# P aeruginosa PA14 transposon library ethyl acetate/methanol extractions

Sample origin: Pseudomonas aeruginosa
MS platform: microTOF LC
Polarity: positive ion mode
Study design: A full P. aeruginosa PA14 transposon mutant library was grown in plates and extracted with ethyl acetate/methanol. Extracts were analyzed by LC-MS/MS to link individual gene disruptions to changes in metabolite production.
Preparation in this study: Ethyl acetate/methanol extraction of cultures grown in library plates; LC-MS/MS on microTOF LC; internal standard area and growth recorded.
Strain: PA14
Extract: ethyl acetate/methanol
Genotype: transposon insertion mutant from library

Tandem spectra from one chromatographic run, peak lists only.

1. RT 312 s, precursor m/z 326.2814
strong (>30%): 159.0724 172.0800 173.0874 184.0803 185.0879 198.0976 324.2380
medium (5-30%): 160.0796 186.0965 200.1088

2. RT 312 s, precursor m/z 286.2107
strong (>30%): 175.0662 186.0594
medium (5-30%): 130.0380 146.0648 174.0617 176.0724 185.0876 187.0633 188.0764 202.0948

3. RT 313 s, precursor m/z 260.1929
strong (>30%): 175.0661 176.0689 188.0773
medium (5-30%): 118.0721 119.0715 147.0655 158.0630 183.0812 189.0806 200.1051

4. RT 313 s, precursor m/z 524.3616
strong (>30%): 211.1345 357.1908 381.2653
medium (5-30%): 153.1317 169.0488 171.1396 187.0613 227.0982 245.1065 331.1472

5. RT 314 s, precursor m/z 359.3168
strong (>30%): 107.0940 135.1223 153.1317
medium (5-30%): 93.0727 97.0666 109.1031 111.1227 136.1313 154.1339 171.1431

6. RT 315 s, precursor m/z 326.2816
strong (>30%): 159.0705 172.0792 173.0834 324.2418
medium (5-30%): 184.0771 185.0860 199.1017 224.1109 225.1140 249.0640

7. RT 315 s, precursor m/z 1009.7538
strong (>30%): 153.1321 171.1433 189.1544
medium (5-30%): 135.1208 154.1344 172.1461 239.0936 293.1280 341.2729 359.2836

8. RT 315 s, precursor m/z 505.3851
strong (>30%): 135.1213 153.1330 171.1432
medium (5-30%): 95.0882 107.0919 109.1059 111.1228 154.1342
weak (<5%): 83.0884 136.1242

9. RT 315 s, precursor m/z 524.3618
strong (>30%): 211.1355 357.1935 381.2670
medium (5-30%): 98.9805 169.0462 171.1423 203.0258 227.1013 263.1292 391.1623

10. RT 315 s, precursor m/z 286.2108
strong (>30%): 175.0691 186.0615
medium (5-30%): 147.0727 174.0631 176.0723 184.0829 187.0654 188.0756 200.0822 214.0860

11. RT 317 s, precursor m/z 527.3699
strong (>30%): 211.1360 357.1932 381.2650
medium (5-30%): 169.0510 203.0914 358.2034 382.2735
weak (<5%): 193.1247 212.1436 269.1707

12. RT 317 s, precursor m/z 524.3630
strong (>30%): 211.1355 357.1937 381.2711
medium (5-30%): 83.0928 146.0653 169.0542 171.1451 301.1370 358.1931 452.8694

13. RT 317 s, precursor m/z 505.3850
strong (>30%): 135.1209 153.1324 171.1411
medium (5-30%): 93.0726 107.0921 111.1140 216.1295
weak (<5%): 97.0709 154.1313 172.1460

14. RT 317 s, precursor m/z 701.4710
strong (>30%): 211.1345 315.1125 409.2968
medium (5-30%): 198.7995 229.0713 239.1623 394.0626 410.2963 503.2564 555.3533

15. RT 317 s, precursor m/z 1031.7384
strong (>30%): 527.3210 528.3286
medium (5-30%): 357.1918 381.2680 529.3511
weak (<5%): 285.0857 286.1845 495.5695 501.6613 612.0658

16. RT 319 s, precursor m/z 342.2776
strong (>30%): 159.0739 160.0750 172.0802 324.2317
medium (5-30%): 158.0599 175.0589 176.0686 186.0919 188.0719 340.2290

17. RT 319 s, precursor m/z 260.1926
strong (>30%): 162.0569 175.0677
medium (5-30%): 176.0686 186.0613 188.0761 189.0890 215.1466

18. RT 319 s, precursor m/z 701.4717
strong (>30%): 315.1102 333.1235 409.2944 410.2954 503.2504 555.3574
medium (5-30%): 211.1333 357.1973 385.2299 521.2651

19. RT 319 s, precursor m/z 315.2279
strong (>30%): 159.0711 170.0981 174.0629 175.0667 186.0614 188.0697 245.1114 312.2296 315.2263
medium (5-30%): 227.0910

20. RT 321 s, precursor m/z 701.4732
strong (>30%): 315.1119 409.2984 410.2978 503.2509 555.3547
medium (5-30%): 211.1326 316.1190 504.2470 531.2798 556.3619

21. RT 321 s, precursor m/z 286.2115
strong (>30%): 175.0663 186.0588 188.0725
medium (5-30%): 146.0624 147.0761 159.0766 174.0529 176.0753 187.0522 202.0970

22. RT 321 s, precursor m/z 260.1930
strong (>30%): 147.0733 175.0670
medium (5-30%): 119.0783 136.0811 146.0652 172.0740 176.0735 186.0672 188.0789

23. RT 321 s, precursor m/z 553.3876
strong (>30%): 211.1393 357.1904 358.1958 407.2829
medium (5-30%): 169.0523 212.1373 239.1748 260.1698 286.1952 469.3622

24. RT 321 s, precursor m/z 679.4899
strong (>30%): 153.1312 163.1521 171.1434 181.1649 199.1742
medium (5-30%): 111.0535 135.1218 182.1679 239.0925 275.1166

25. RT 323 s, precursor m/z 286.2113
strong (>30%): 146.0646 175.0661 186.0591 188.0738
medium (5-30%): 133.0570 147.0706 174.0614 176.0702 189.0802 202.1348

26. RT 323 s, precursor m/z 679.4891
strong (>30%): 153.1298 163.1526 171.1392 181.1641 199.1733
medium (5-30%): 129.0603 135.1202 171.0704 239.0977 275.1120

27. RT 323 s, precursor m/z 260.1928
strong (>30%): 146.0575 147.0665 175.0706 186.0579 188.0762
medium (5-30%): 158.0652 167.0444 176.0723 196.0053 209.9705

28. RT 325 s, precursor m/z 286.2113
strong (>30%): 175.0668 186.0583
medium (5-30%): 147.0721 162.0568 168.0839 176.0684 184.0739 188.0734 201.0903 202.0922

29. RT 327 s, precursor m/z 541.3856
strong (>30%): 211.1345 357.1953 371.2021 395.2828 396.2830
medium (5-30%): 187.0605 225.1476 284.1816 497.2698 538.3835

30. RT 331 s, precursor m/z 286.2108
strong (>30%): 147.0690 175.0692 186.0620
medium (5-30%): 159.0768 172.0743 174.0618 176.0674 184.0829 188.0706 202.0845

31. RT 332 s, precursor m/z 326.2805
strong (>30%): 145.0273 159.0803 173.0945 184.0763 190.0301
medium (5-30%): 116.9872 153.0335 156.8018 185.0980 186.2339

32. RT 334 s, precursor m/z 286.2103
strong (>30%): 175.0678 186.0609
medium (5-30%): 146.0650 147.0747 159.0765 160.0830 174.0559 184.0780 187.0679 188.0713

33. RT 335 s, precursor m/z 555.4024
strong (>30%): 211.1353 357.1936 407.2753 409.2980 553.3353
medium (5-30%): 237.1525 358.2036 383.2161 408.2837 410.2987

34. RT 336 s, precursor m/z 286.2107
strong (>30%): 175.0652 186.0583 188.0743
medium (5-30%): 146.0610 159.0725 172.0822 187.0655 189.0800 196.0765 202.0840

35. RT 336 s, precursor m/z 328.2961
strong (>30%): 326.2537
medium (5-30%): 120.0539 159.0737 163.0319 171.1387 172.0779 184.0798 186.0944 203.0275 237.1188

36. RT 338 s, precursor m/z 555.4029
strong (>30%): 211.1382 357.1973 358.1990 409.2964 553.3398
medium (5-30%): 169.0526 239.1676 385.2237 407.2828 411.3136

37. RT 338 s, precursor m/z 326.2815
strong (>30%): 159.0716 172.0760 184.0817 190.0372 245.1100
medium (5-30%): 185.0847 191.0314 214.1198 224.0348 229.1296

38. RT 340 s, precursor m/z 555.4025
strong (>30%): 211.1351 357.1942 409.2964
medium (5-30%): 169.0510 212.1406 239.1667 358.1931 359.1989 385.2269 410.3004

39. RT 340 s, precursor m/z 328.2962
strong (>30%): 172.0811 184.0830 326.2532
medium (5-30%): 143.0003 167.0282 175.0638 185.0529 203.1007 227.1078 228.1006

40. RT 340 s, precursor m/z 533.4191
strong (>30%): 153.1316 163.1532 171.1439 181.1633 199.1761
medium (5-30%): 95.0850 107.0912 109.1095 135.1214 182.1617

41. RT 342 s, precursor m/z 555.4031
strong (>30%): 211.1336 239.1652 357.1901 385.2272 409.2961 410.2956
medium (5-30%): 169.0493 187.0610 358.1943 386.2361

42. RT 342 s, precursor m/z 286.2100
strong (>30%): 175.0650 186.0604 188.0752
medium (5-30%): 146.0692 147.0714 159.0650 171.0555 176.0685 187.0668 202.0884

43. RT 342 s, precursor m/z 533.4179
strong (>30%): 97.0689 135.1221 153.1328 163.1516 171.1416 181.1641 199.1728
medium (5-30%): 107.0893 111.0838 164.1546

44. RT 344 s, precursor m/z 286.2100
strong (>30%): 146.0652 174.0616 175.0667 186.0658 187.0610 200.0777
medium (5-30%): 154.0759 189.0890 198.0991 202.0947

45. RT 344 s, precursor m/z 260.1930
strong (>30%): 175.0666 244.1690
medium (5-30%): 159.0766 172.0824 176.0517 185.0873 188.0817 190.2126 201.0797 230.1552

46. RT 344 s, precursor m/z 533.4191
strong (>30%): 135.1219 153.1319 163.1537 171.1423 181.1637 199.1733
medium (5-30%): 111.1164 172.1410 189.1522 200.1772

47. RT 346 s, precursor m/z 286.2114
strong (>30%): 146.0626 175.0680 186.0610 188.0748
medium (5-30%): 172.0743 174.0575 198.0993 200.0776 201.0764 202.0892

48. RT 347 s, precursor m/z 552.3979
strong (>30%): 211.1363 239.1685 357.1925 409.2948
medium (5-30%): 135.1238 153.1353 181.1617 199.1753 385.2278 410.3026

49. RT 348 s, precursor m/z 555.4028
strong (>30%): 211.1358 357.1919 409.2962
medium (5-30%): 169.0519 212.1469 239.1664 271.1957 358.1969 385.2256 410.3001

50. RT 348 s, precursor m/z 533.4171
strong (>30%): 153.1313 163.1516 171.1416 181.1646 199.1733
medium (5-30%): 95.0898 135.1216 154.1304 182.1681 189.1594

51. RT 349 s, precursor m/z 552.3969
strong (>30%): 211.1324 357.1956 409.2959
medium (5-30%): 153.1360 157.1293 181.1543 291.1449 385.2164 507.3313 537.3527

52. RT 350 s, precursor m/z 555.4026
strong (>30%): 211.1372 212.1376 357.1944 409.2972
medium (5-30%): 239.1620 286.1915 296.1255 324.9978 385.2177 410.3009

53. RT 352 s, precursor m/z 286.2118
strong (>30%): 175.0666 186.0622 188.0728
medium (5-30%): 144.0845 172.0824 184.0772 189.0890 201.0862 202.0948 214.0914

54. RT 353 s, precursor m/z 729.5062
strong (>30%): 315.1100 437.3233 685.4390 686.4410
medium (5-30%): 239.1614 385.2362 438.3334 531.2803 583.3775 687.4534

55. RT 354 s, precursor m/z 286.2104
strong (>30%): 174.0630 175.0661 186.0594 187.0632 188.0715
medium (5-30%): 147.0761 148.0670 157.0969 201.0885 249.1539

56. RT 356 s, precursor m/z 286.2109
strong (>30%): 175.0672 186.0587
medium (5-30%): 146.0653 160.0831 187.0611 188.0788 189.0861 199.1052 202.0863 212.1095

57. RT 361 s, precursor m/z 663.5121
strong (>30%): 495.2709 551.3420
medium (5-30%): 383.1426 439.2048 440.2082 496.2719 526.4155 552.3317 607.4083 608.3905

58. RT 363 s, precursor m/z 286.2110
strong (>30%): 175.0666 186.0595
medium (5-30%): 115.0582 123.1188 147.0689 154.0686 172.0747 176.0692 200.0694 284.1976

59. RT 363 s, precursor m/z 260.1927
strong (>30%): 173.0963 175.0645 188.0885 189.1247 200.1145
medium (5-30%): 176.0692 186.0686

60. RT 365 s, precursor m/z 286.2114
strong (>30%): 175.0751 186.0605
medium (5-30%): 157.0573 159.0768 162.0490 171.0640 178.0790 187.0575 188.0774 189.0804

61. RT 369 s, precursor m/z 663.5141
strong (>30%): 439.2076 495.2697 496.2651 551.3290 607.3916
medium (5-30%): 327.0827 383.1422 440.2153 552.3325 608.3954

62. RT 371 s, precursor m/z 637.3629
strong (>30%): 337.0277 393.0938 525.1871 581.2490 582.2434
medium (5-30%): 147.1218 239.0574 394.0965 469.1179 526.1898

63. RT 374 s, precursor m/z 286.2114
strong (>30%): 175.0679 186.0583
medium (5-30%): 147.0761 158.0652 187.0556 188.0780 259.1631 272.2064 275.1009 284.1783

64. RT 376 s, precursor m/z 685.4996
strong (>30%): 161.1407 166.0648 285.3105 288.9179 301.1689 312.3098 330.2570 354.2985 385.1533 608.5359

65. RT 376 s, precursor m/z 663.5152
strong (>30%): 439.2058 495.2650 496.2644 551.3344 607.3903
medium (5-30%): 327.1014 383.1459 440.2199 497.2724 552.3367

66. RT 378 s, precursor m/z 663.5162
strong (>30%): 439.2080 495.2682 551.3289
medium (5-30%): 307.1077 383.1432 440.2143 496.2715 552.3325 607.3985 608.3951

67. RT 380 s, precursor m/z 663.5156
strong (>30%): 383.1371 439.2030 495.2651 551.3290
medium (5-30%): 143.0244 496.2705 552.3387 553.3459 607.3929 608.4012

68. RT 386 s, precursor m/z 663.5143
strong (>30%): 383.1418 439.2108 495.2665 496.2707 551.3333 552.3335 607.3903
medium (5-30%): 384.1518 440.2073 608.3953

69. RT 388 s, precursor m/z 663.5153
strong (>30%): 439.2069 495.2711 551.3334
medium (5-30%): 383.1386 440.2104 496.2722 497.2555 552.3361 607.3925 608.4020

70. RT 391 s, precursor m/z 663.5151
strong (>30%): 439.2052 495.2690 551.3358 607.3937
medium (5-30%): 251.0494 383.1457 384.1465 496.2722 552.3311 661.4849

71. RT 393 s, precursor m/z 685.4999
strong (>30%): 168.0097 173.0789 258.1689 270.1860 326.7695 439.2194 452.9916 497.2767 521.4547 553.3685

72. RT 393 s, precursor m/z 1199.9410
strong (>30%): 537.4002 538.4034
medium (5-30%): 539.3992 685.4396 686.4409

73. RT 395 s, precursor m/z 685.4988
strong (>30%): 174.0866 237.2270 354.2999 363.1855 385.1673 497.2735 505.8242 537.4003 553.3533 681.5193

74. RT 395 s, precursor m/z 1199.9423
strong (>30%): 537.4009 538.4016
medium (5-30%): 539.3999 685.4410 686.4460

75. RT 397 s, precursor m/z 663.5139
strong (>30%): 439.2068 495.2677 551.3278
medium (5-30%): 327.0810 383.1452 496.2657 552.3325 553.3389 607.3952 608.3950

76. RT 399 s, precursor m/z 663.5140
strong (>30%): 383.1438 439.2070 495.2675 551.3309
medium (5-30%): 384.1455 440.2133 496.2731 552.3271 607.3960 608.3922

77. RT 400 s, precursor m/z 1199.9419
strong (>30%): 537.3976
medium (5-30%): 538.3990 539.3969 685.4349 686.4410
weak (<5%): 687.4415

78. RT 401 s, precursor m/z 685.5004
strong (>30%): 89.0585 167.0609 247.0560 322.9896 329.3093 409.2639 440.1817 608.3875 609.3722 629.4072

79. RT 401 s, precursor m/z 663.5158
strong (>30%): 383.1407 439.2067 495.2675 496.2667 551.3296 552.3418 607.3958
medium (5-30%): 327.0851 440.2143 608.4012

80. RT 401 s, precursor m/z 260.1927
strong (>30%): 132.0809 146.0614 147.0684 159.0668 175.0669 176.0686 187.0959 188.0737

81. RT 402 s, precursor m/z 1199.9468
strong (>30%): 537.4006
medium (5-30%): 538.4016 539.4029 685.4373 686.4427

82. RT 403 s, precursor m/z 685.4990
strong (>30%): 227.0786 346.2476 379.9188 385.1548 439.1972 440.2081 590.6210 642.4589 673.4232 681.8793

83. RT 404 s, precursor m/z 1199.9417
strong (>30%): 537.4000
medium (5-30%): 538.3994 539.3969 685.4379 686.4421
weak (<5%): 540.4024

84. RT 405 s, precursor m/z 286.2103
strong (>30%): 175.0672 186.0564
medium (5-30%): 155.0982 159.0665 172.0824 184.0785 188.0713 214.0914 240.1715 284.2038

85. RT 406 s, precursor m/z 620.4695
strong (>30%): 240.9634 409.1479 411.1388 577.3333
medium (5-30%): 186.9564 242.9645 368.2931 576.3942 578.3388 579.3362

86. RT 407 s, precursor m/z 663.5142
strong (>30%): 383.1473 439.2054 495.2662 551.3295
medium (5-30%): 251.0590 307.1054 440.2060 496.2747 552.3335 607.3909

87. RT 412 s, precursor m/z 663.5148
strong (>30%): 383.1411 439.2077 495.2733 551.3279
medium (5-30%): 327.0766 440.2044 496.2729 552.3353 607.3969 608.4006

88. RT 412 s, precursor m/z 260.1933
strong (>30%): 146.0629 147.0762 161.0443 162.0489 175.0673 176.0602 178.1214 186.0941 188.0737
medium (5-30%): 104.0535

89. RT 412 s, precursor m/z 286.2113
strong (>30%): 175.0641 186.0594
medium (5-30%): 133.0791 146.0636 172.0825 188.0858 189.0804 198.1082 201.0708 202.0844

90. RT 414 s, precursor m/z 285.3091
strong (>30%): 83.0877 146.0639 162.0621 175.0634 186.0607 187.0481 188.0752 200.0793 240.1340
medium (5-30%): 159.0733

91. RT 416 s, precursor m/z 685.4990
strong (>30%): 643.3045
medium (5-30%): 173.0887 288.1973 334.0613 399.0941 570.2661 644.3076 645.3234 683.2490
weak (<5%): 662.2963

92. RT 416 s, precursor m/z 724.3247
strong (>30%): 683.2408 684.2457 685.2374 685.4434
medium (5-30%): 359.0566 493.1642 667.2026 669.1981 686.2578 686.4542

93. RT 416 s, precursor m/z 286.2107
strong (>30%): 146.0645 147.0720 159.0706 175.0716 186.0618 198.0969
medium (5-30%): 184.0850 188.0778 244.1421 259.1562

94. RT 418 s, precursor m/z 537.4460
strong (>30%): 286.1899 369.2130 495.3083 496.3107
medium (5-30%): 215.0832 219.1783 260.1644 269.0895 370.2278 371.2014

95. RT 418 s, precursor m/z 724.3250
strong (>30%): 683.2427 684.2485 685.2426 685.4421
medium (5-30%): 359.0560 399.0806 667.2103 669.2158 686.2438 686.4402

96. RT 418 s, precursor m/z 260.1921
strong (>30%): 175.0697 258.1533
medium (5-30%): 147.0733 154.0932 159.0754 160.0765 176.9679 188.0595 200.1156 246.1274

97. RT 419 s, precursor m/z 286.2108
strong (>30%): 159.0781 175.0703 186.0647
medium (5-30%): 146.0629 172.0757 188.0768 192.0738 199.0710 204.1210 284.1743

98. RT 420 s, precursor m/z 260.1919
strong (>30%): 159.0774 175.0694
medium (5-30%): 146.0660 147.0731 148.0758 176.0695 186.0590 188.0802 213.1051 258.1570

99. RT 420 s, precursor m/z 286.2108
strong (>30%): 175.0698 186.0595 188.0775
medium (5-30%): 88.0812 146.0607 159.0763 162.0608 174.0667 176.0697 187.0620

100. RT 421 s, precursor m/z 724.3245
strong (>30%): 683.2323 684.2418 685.2384 685.4379
medium (5-30%): 255.1883 401.0802 415.1119 417.1177 667.2144 686.4572
